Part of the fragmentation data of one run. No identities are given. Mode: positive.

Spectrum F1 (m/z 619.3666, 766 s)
619.3705 [999];
617.4417 [129];
617.4071 [111];
617.3575 [90];
616.5673 [72];
603.0094 [96];
599.4998 [74];
580.3238 [59];
573.3545 [151];
537.3892 [197];
528.3699 [84];
527.3668 [119];
515.3143 [104];
514.3535 [113];
473.3485 [88];
457.2857 [74];
427.2933 [102];
409.1386 [94];
402.3673 [72];
394.2027 [55];
390.2618 [74];
338.3363 [117];
328.9033 [55];
327.2865 [121];
317.7582 [47];
313.1823 [92];
311.2784 [104];
304.0745 [88];
277.0677 [119];
252.9675 [90];
236.2370 [102];
227.1267 [135];
222.9755 [59];
178.1133 [92];
166.9521 [104]

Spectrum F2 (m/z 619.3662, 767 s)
619.3721 [999];
617.4908 [102];
617.3723 [100];
617.3229 [121];
616.1973 [52];
608.4988 [67];
583.4249 [75];
576.6218 [127];
574.3804 [82];
573.3599 [146];
572.5571 [98];
553.5434 [92];
538.3985 [132];
537.4318 [102];
537.3878 [102];
536.6360 [65];
505.3268 [86];
490.2914 [84];
478.0005 [73];
474.7897 [73];
457.2898 [109];
432.4162 [115];
411.1433 [86];
403.1651 [73];
338.3289 [167];
333.1094 [48];
331.1044 [180];
279.0598 [67];
277.0511 [86];
242.9571 [71];
235.0194 [109];
206.9994 [61];
180.9446 [67];
173.1918 [105];
119.0437 [88]

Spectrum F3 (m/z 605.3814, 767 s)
605.3817 [131];
603.4081 [606];
602.9165 [71];
602.7944 [62];
602.4786 [92];
563.0125 [67];
557.4932 [99];
548.8901 [69];
541.8338 [49];
541.3758 [49];
540.4188 [88];
540.3864 [79];
539.8505 [51];
539.3990 [211];
538.3915 [419];
537.3905 [999];
536.7972 [65];
536.7281 [97];
501.4420 [64];
475.3573 [47];
474.3004 [103];
463.3333 [88];
460.3130 [71];
434.2329 [79];
407.2066 [86];
363.2861 [95];
309.3313 [54];
181.7852 [107]

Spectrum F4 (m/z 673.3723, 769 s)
671.5298 [79];
671.4371 [55];
670.9169 [126];
670.3506 [57];
669.9235 [84];
669.4245 [108];
631.4349 [63];
619.3745 [75];
596.3693 [110];
543.8487 [65];
541.1077 [45];
540.3853 [100];
539.3987 [84];
538.9180 [57];
538.3968 [247];
538.0231 [51];
537.3953 [999];
537.1151 [57];
537.0829 [45];
463.8470 [79];
459.0643 [73];
440.4105 [100];
365.2554 [82];
347.3504 [82];
313.7524 [133];
209.1185 [73];
118.0978 [65];
99.0769 [100];
87.0458 [90]

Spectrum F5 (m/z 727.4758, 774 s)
727.4681 [171];
719.4502 [50];
711.5432 [37];
705.4371 [41];
699.4571 [41];
690.7556 [38];
687.4486 [121];
686.4398 [379];
685.5665 [36];
685.4346 [999];
684.3559 [38];
683.3994 [39];
681.4468 [40];
656.9999 [40];
654.1852 [44];
626.4348 [40];
613.5013 [40];
603.4782 [40];
534.5292 [39];
497.0671 [43];
474.2746 [37];
472.1859 [41];
420.9764 [47];
398.8382 [43];
331.2328 [50];
328.6978 [65];
288.9492 [35];
259.1642 [40];
249.1688 [37];
226.9470 [58];
206.1424 [57];
204.0101 [36];
203.1291 [43];
159.1296 [40];
99.0789 [40];
87.0403 [87]

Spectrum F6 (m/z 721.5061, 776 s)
719.2218 [106];
717.5009 [73];
686.4277 [83];
685.5311 [78];
685.4391 [999];
685.2619 [91];
675.5859 [84];
668.1043 [76];
640.4242 [84];
608.4026 [96];
589.3807 [71];
553.3245 [66];
540.3827 [68];
538.3790 [74];
518.6145 [89];
495.2816 [125];
444.7857 [81];
444.3246 [111];
397.2839 [97];
357.1370 [73];
342.9045 [91];
314.0417 [64];
302.1990 [83];
275.3171 [101];
258.1606 [76];
228.0177 [79];
222.1188 [97];
210.0484 [96];
175.0677 [101];
175.0309 [78];
159.1799 [89];
157.1225 [68];
133.0867 [101];
132.1024 [96];
117.0913 [71];
87.0478 [83]

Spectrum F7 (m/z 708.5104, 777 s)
708.5044 [75];
705.4662 [65];
704.9544 [69];
665.4491 [167];
664.5555 [75];
664.4518 [460];
663.5703 [73];
663.4552 [852];
634.2636 [65];
610.3964 [73];
609.3990 [120];
608.3907 [345];
607.5291 [67];
607.3900 [999];
585.2783 [74];
553.3393 [99];
552.3298 [248];
551.3934 [84];
551.3255 [832];
539.3873 [67];
497.2724 [92];
496.2672 [114];
495.9847 [92];
495.2634 [447];
465.2296 [70];
457.2843 [66];
440.2065 [119];
439.1962 [88];
436.9742 [67];
435.2389 [63];
396.3753 [81];
314.7911 [69];
306.2962 [61];
223.1411 [65];
199.1270 [73];
87.0455 [65]

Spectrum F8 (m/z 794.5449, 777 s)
792.0000 [129];
665.4567 [118];
664.4551 [649];
663.4515 [759];
663.3542 [122];
610.3914 [131];
609.4047 [124];
608.3942 [270];
607.3871 [649];
607.1837 [107];
552.4168 [126];
552.3907 [112];
552.3246 [217];
551.3238 [999];
537.9754 [122];
537.3848 [270];
496.2682 [135];
495.2679 [365];
484.9609 [129];
439.1948 [232];
358.9485 [129];
329.3711 [158];
312.0390 [112];
284.9041 [124];
273.0906 [110];
216.9194 [120];
214.1352 [135];
214.0305 [126];
133.0999 [116];
132.1021 [114];
131.1166 [116];
130.1568 [301];
130.0988 [110];
130.0648 [110];
129.0986 [133];
117.0864 [107]

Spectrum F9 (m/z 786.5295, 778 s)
783.4999 [66];
757.9987 [58];
707.4672 [83];
665.4587 [65];
663.4540 [80];
612.6610 [65];
609.4031 [132];
607.3869 [118];
606.8392 [62];
552.3280 [59];
551.3203 [61];
537.3884 [98];
525.2460 [61];
495.2620 [58];
485.2311 [59];
450.2874 [57];
442.9603 [65];
402.2415 [65];
356.2822 [58];
296.9910 [57];
238.1523 [65];
226.9457 [56];
204.1339 [93];
203.1269 [87];
197.1090 [65];
195.0964 [75];
184.9796 [78];
127.0869 [67];
126.8987 [74];
125.0893 [297];
124.0861 [999];
123.0908 [222];
122.0951 [87];
122.0726 [68];
105.0688 [72];
91.0633 [76]

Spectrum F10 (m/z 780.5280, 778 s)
765.5317 [122];
743.4669 [116];
665.4620 [330];
664.5794 [120];
664.4492 [345];
663.4527 [999];
608.3938 [400];
607.4760 [146];
607.3866 [617];
606.4084 [120];
605.5373 [175];
604.3834 [146];
583.5323 [120];
552.3243 [223];
551.9000 [140];
551.4191 [133];
551.3271 [597];
496.2646 [251];
452.2892 [173];
372.1048 [111];
345.2399 [120];
331.9548 [127];
323.7340 [122];
270.9948 [122];
233.1712 [153];
176.0595 [138];
172.9111 [146];
124.0840 [122];
118.9217 [116];
118.0841 [363];
117.1012 [142];
116.1052 [116];
116.0678 [140];
115.0857 [122];
111.1197 [186];
67.9950 [131]

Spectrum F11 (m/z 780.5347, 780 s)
725.7770 [88];
666.4572 [76];
665.4512 [152];
664.5421 [78];
664.4573 [379];
663.4529 [999];
663.3025 [88];
608.3889 [287];
608.3322 [81];
607.3897 [455];
591.3618 [74];
555.4393 [87];
553.3445 [183];
552.3312 [276];
551.3289 [498];
497.2664 [76];
495.2676 [158];
481.8111 [82];
476.3114 [112];
453.7979 [82];
452.2958 [87];
423.2634 [105];
420.9069 [84];
417.2444 [96];
407.3029 [78];
356.2054 [93];
319.2021 [87];
219.1626 [76];
200.1173 [107];
132.1045 [79];
118.0838 [354];
116.1101 [208];
116.0812 [104];
107.0572 [88];
105.0693 [96];
88.0465 [118]

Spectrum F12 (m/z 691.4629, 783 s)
691.4625 [121];
689.5182 [95];
689.4462 [640];
688.7373 [91];
688.4464 [999];
688.2522 [63];
687.5640 [75];
687.4407 [597];
687.2721 [80];
687.0876 [107];
686.9751 [64];
686.4402 [126];
685.4805 [48];
676.4491 [50];
664.4644 [79];
663.4880 [63];
663.4496 [95];
610.0651 [73];
607.4015 [137];
597.3950 [79];
552.3943 [99];
551.3311 [145];
539.3942 [63];
537.4385 [67];
525.5687 [72];
522.0699 [56];
503.1404 [48];
496.2526 [59];
495.2655 [75];
445.2847 [48];
398.3227 [54];
362.1850 [64];
335.1812 [56];
282.3242 [72];
265.2515 [80];
226.9519 [76]

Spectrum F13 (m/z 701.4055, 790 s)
701.4045 [383];
699.4584 [122];
698.4534 [136];
685.4575 [136];
676.4521 [100];
652.4360 [111];
608.7774 [136];
563.5117 [138];
538.4003 [100];
521.9183 [150];
497.2656 [106];
471.3473 [138];
447.9005 [100];
430.9178 [154];
425.0564 [102];
385.8985 [111];
382.8974 [154];
371.3358 [106];
365.9655 [134];
362.9279 [222];
327.3362 [109];
326.9120 [100];
295.8627 [102];
294.9327 [109];
227.9558 [122];
226.9510 [999];
216.9155 [122];
189.0663 [111];
175.0303 [134];
159.0415 [150];
158.9662 [215];
157.1294 [217];
135.0003 [174];
106.9501 [127];
90.9765 [138];
87.0605 [195]

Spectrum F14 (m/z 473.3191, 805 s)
473.3197 [999];
448.7168 [113];
447.1812 [123];
434.7707 [102];
395.2741 [130];
375.7848 [100];
374.8605 [148];
374.3257 [109];
354.8814 [113];
353.4074 [104];
345.1191 [144];
344.1080 [123];
340.7935 [146];
335.1727 [192];
326.1754 [109];
308.8170 [109];
285.1090 [117];
269.1051 [102];
267.1165 [130];
245.8562 [113];
244.1200 [105];
234.8940 [109];
218.0570 [107];
217.0513 [98];
215.9866 [98];
203.0992 [109];
203.0652 [167];
202.0606 [349];
201.0595 [117];
200.0613 [932];
174.8696 [115];
171.9719 [113];
170.9151 [123];
150.0078 [105];
133.0656 [100];
88.8783 [100]

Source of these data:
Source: Streptococcus salivarius
MS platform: maXis
Sample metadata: medium: Todd Hewitt Agar; method: maXis
Data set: ref Bacteria Firmicutes Bacilli Lactobacillales Streptococcaceae Streptococcus salivarius RAQ001
Tags: Reference, Bacteria
